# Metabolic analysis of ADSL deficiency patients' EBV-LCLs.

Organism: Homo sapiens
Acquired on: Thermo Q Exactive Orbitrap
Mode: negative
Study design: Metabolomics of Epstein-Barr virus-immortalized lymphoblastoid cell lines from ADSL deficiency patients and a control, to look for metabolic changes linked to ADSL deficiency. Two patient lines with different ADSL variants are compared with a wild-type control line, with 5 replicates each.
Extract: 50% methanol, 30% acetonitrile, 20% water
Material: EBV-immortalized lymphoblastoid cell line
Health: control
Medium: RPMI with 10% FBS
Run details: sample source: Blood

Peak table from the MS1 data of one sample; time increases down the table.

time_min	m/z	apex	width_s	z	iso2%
15.83	232.925	1.3e5	157	-	-
15.83	193.072	8.3e4	227	-	-
15.83	120.067	7.9e4	218	-	-
15.83	301.051	5.9e4	14	-	-
15.85	293.176	1.0e5	278	-	-
15.87	102.056	6.4e5	11	-	-
15.89	114.056	4.2e5	127	-	-
15.89	78.959	3.0e5	23	-	-
15.89	115.004	8.2e4	127	-	-
15.93	144.976	6.8e5	17	-	-
15.93	78.919	2.5e5	6	-	-
15.93	238.892	1.2e5	14	-	-
15.93	124.040	1.0e5	280	-	-
15.93	140.035	7.0e4	189	-	-
15.95	84.009	9.1e5	18	-	-
15.95	143.108	8.7e5	5	-	-
15.95	76.970	2.1e5	10	-	-
15.97	129.092	4.9e5	5	-	-
15.97	80.917	3.2e5	34	-	-
15.97	83.036	9.0e4	219	-	-
15.99	73.030	3.6e5	10	-	-
16.02	98.025	3.6e5	13	-	-
16.08	94.993	4.9e5	8	-	-
16.08	76.970	2.0e5	27	-	-
16.12	115.040	4.3e5	14	-	-
16.14	102.056	6.7e5	19	-	-
16.14	125.900	1.3e5	8	-	-
16.16	95.980	3.1e5	47	-	-
16.19	78.959	2.4e5	31	-	-
16.19	96.978	2.3e5	89	-	-
16.21	80.917	3.4e5	14	-	-
16.21	78.919	2.8e5	20	-	-
16.23	125.900	1.3e5	19	-	-
16.23	196.867	6.1e4	122	-	-
16.25	134.047	3.6e5	5	-	-
16.27	142.051	2.4e5	11	-	-
16.29	115.040	3.9e5	20	-	-
16.29	318.858	2.3e5	15	-	-
16.38	146.966	3.7e5	60	-	-
16.38	73.030	3.7e5	17	-	-
16.38	78.919	2.9e5	6	-	-
16.40	137.036	7.6e4	279	-	-
16.42	94.993	5.4e5	13	-	-
16.46	142.051	2.3e5	50	-	-
16.46	125.900	1.4e5	26	-	-
16.46	346.846	9.0e4	199	-	-
16.51	102.056	6.9e5	15	-	-
16.55	78.919	2.7e5	12	-	-
16.57	80.917	2.9e5	5	-	-
16.57	219.186	8.7e4	99	-	-
16.61	94.993	5.6e5	10	-	-
16.61	129.092	5.2e5	18	-	-
16.61	73.030	3.6e5	5	-	-
16.61	280.874	8.0e4	183	-	-
16.63	74.025	6.7e5	13	-	-
16.63	102.056	6.1e5	14	-	-
16.63	87.009	2.8e5	32	-	-
16.70	115.040	4.0e5	17	-	-
16.70	76.970	2.0e5	18	-	-
16.72	138.020	7.1e5	18	-	-
16.72	123.947	1.5e5	10	-	-
16.74	78.919	2.6e5	19	-	-
16.74	114.938	6.2e4	76	-	-
16.76	134.895	1.2e5	6	-	-
16.76	118.927	1.1e5	9	-	-
16.80	105.936	4.7e5	46	-	-
16.82	84.009	8.9e5	11	-	-
16.82	80.012	3.4e5	31	-	-
16.82	78.959	2.1e5	55	-	-
16.82	125.900	1.3e5	14	-	-
16.82	194.869	7.2e4	110	-	-
16.84	129.092	5.0e5	5	-	-
16.89	74.025	7.1e5	17	-	-
16.89	95.980	2.9e5	5	-	-
16.91	102.056	6.9e5	12	-	-
16.91	73.030	3.7e5	18	-	-
16.99	84.009	8.9e5	17	-	-
16.99	80.917	2.7e5	9	-	-
17.02	95.980	2.7e5	9	-	-
17.02	125.900	1.4e5	27	-	-
17.04	144.976	8.5e5	57	-	-
17.04	102.056	6.6e5	6	-	-
17.04	129.092	5.2e5	15	-	-
17.04	123.947	2.0e5	8	-	-
17.04	134.895	1.0e5	5	-	-
17.10	78.919	2.7e5	13	-	-
17.10	172.970	6.9e4	150	-	-
17.10	99.009	6.4e4	15	-	-
17.12	74.025	6.0e5	9	-	-
17.14	95.980	3.0e5	10	-	-
17.14	219.164	8.4e4	103	-	-
17.16	219.186	9.0e4	48	-	-
17.16	288.887	7.2e4	34	-	-
17.18	78.919	2.7e5	9	-	-
17.21	102.056	6.2e5	10	-	-
17.25	84.009	8.9e5	17	-	-
17.25	80.917	2.9e5	18	-	-
17.25	114.938	6.1e4	47	-	-
17.27	115.040	4.2e5	47	-	-
17.27	272.884	3.8e5	8	-	-
17.27	123.947	3.0e5	4	-	-
17.27	143.916	2.8e5	183	-	-
17.27	192.911	2.5e5	8	-	-
17.27	196.903	2.1e5	8	-	-
17.27	74.994	1.8e5	241	-	-
17.27	114.934	1.7e5	5	-	-
17.27	134.895	1.7e5	5	-	-
17.27	118.927	1.3e5	8	-	-
17.27	273.884	8.7e4	9	-	-
17.29	94.993	7.5e5	25	-	-
17.29	102.056	5.8e5	8	-	-
17.33	99.009	6.3e4	25	-	-
17.35	137.024	7.8e4	270	-	-
17.40	134.961	2.2e5	216	-	-
17.40	76.970	1.7e5	6	-	-
17.42	73.030	4.0e5	10	-	-
17.42	78.919	2.7e5	24	-	-
17.42	125.900	1.4e5	18	-	-
17.42	320.875	6.3e4	31	-	-
17.44	121.030	8.0e5	283	-	-
17.44	102.056	6.1e5	17	-	-
17.46	74.025	6.2e5	20	-	-
17.48	80.917	2.8e5	24	-	-
17.48	142.051	2.2e5	46	-	-
17.52	138.020	7.7e5	118	-	-
17.57	95.980	3.1e5	42	-	-
17.59	129.092	5.2e5	87	-	-
17.59	219.186	9.4e4	14	-	-
17.61	98.025	3.3e5	15	1	-
17.61	120.972	1.8e5	118	-	-
17.65	94.993	7.1e5	19	-	-
17.65	160.949	7.2e4	52	-	-
17.67	102.056	6.0e5	9	-	-
17.67	140.978	4.6e5	11	-	-
17.67	125.900	1.4e5	15	-	-
17.67	101.981	9.3e4	76	-	-
17.67	500.816	7.8e4	23	-	-
17.69	417.856	1.0e5	9	-	-
17.74	125.900	1.4e5	8	-	-
17.76	98.025	3.6e5	64	-	-
17.76	134.986	1.0e5	16	-	-
17.76	523.820	8.6e4	8	-	-
17.76	556.807	7.1e4	9	-	-
17.76	503.824	6.4e4	10	-	-
17.76	99.009	6.3e4	6	-	-
17.78	143.108	8.9e5	38	-	-
17.78	140.966	1.6e5	16	-	-
17.80	123.902	4.3e5	8	-	-
17.80	115.040	4.1e5	59	-	-
17.80	87.009	2.7e5	51	-	-
17.80	100.974	8.5e4	5	-	-
17.82	74.025	5.9e5	21	-	-
17.82	105.936	5.4e5	33	-	-
17.82	85.030	3.1e5	79	-	-
17.82	107.934	2.5e5	232	-	-
17.82	196.936	1.7e5	23	-	-
17.82	100.995	1.3e5	5	-	-
17.82	206.047	8.0e4	13	-	-
17.84	73.030	4.1e5	32	-	-
17.84	180.958	1.9e5	19	-	-
17.84	130.964	7.5e4	16	-	-
17.86	84.009	8.9e5	13	-	-
17.86	200.957	2.0e5	14	-	-
17.86	114.020	1.5e5	9	-	-
17.86	266.929	1.4e5	21	-	-
17.86	82.973	1.2e5	6	-	-
17.86	306.898	1.1e5	15	-	-
17.86	92.026	8.9e4	9	-	-
17.86	200.933	8.4e4	16	-	-
17.90	222.915	7.1e5	20	-	-
17.90	394.851	3.6e5	14	-	-
17.90	100.982	3.5e5	9	-	-
17.90	144.111	1.2e5	6	-	-
17.92	158.944	4.8e5	19	-	-
17.92	328.880	4.6e5	24	-	-
17.92	100.990	1.8e5	9	-	-
17.92	246.930	1.5e5	16	-	-
17.92	141.981	1.4e5	4	-	-
17.94	262.908	5.3e5	30	-	-
17.94	224.916	4.5e5	21	-	-
17.94	101.024	3.6e5	14	-	-
17.94	436.845	2.8e5	19	-	-
17.94	180.926	2.3e5	11	-	-
17.94	100.991	8.0e4	13	-	-
17.94	257.930	6.8e4	13	-	-
17.97	100.975	3.0e5	14	-	-
17.97	396.862	1.9e5	10	-	-
17.99	162.937	3.8e5	15	-	-
17.99	124.983	3.7e5	23	-	-
17.99	370.873	2.8e5	11	-	-
17.99	82.974	2.8e5	9	-	-
17.99	134.973	2.7e5	8	-	-
17.99	376.868	2.6e5	20	-	-
17.99	434.844	2.3e5	13	-	-
17.99	244.963	2.0e5	11	-	-
17.99	184.994	1.2e5	16	-	-
17.99	162.972	1.0e5	10	-	-
17.99	315.402	9.8e4	8	-	-
17.99	188.912	8.1e4	10	-	-
18.01	228.957	7.7e5	21	-	-
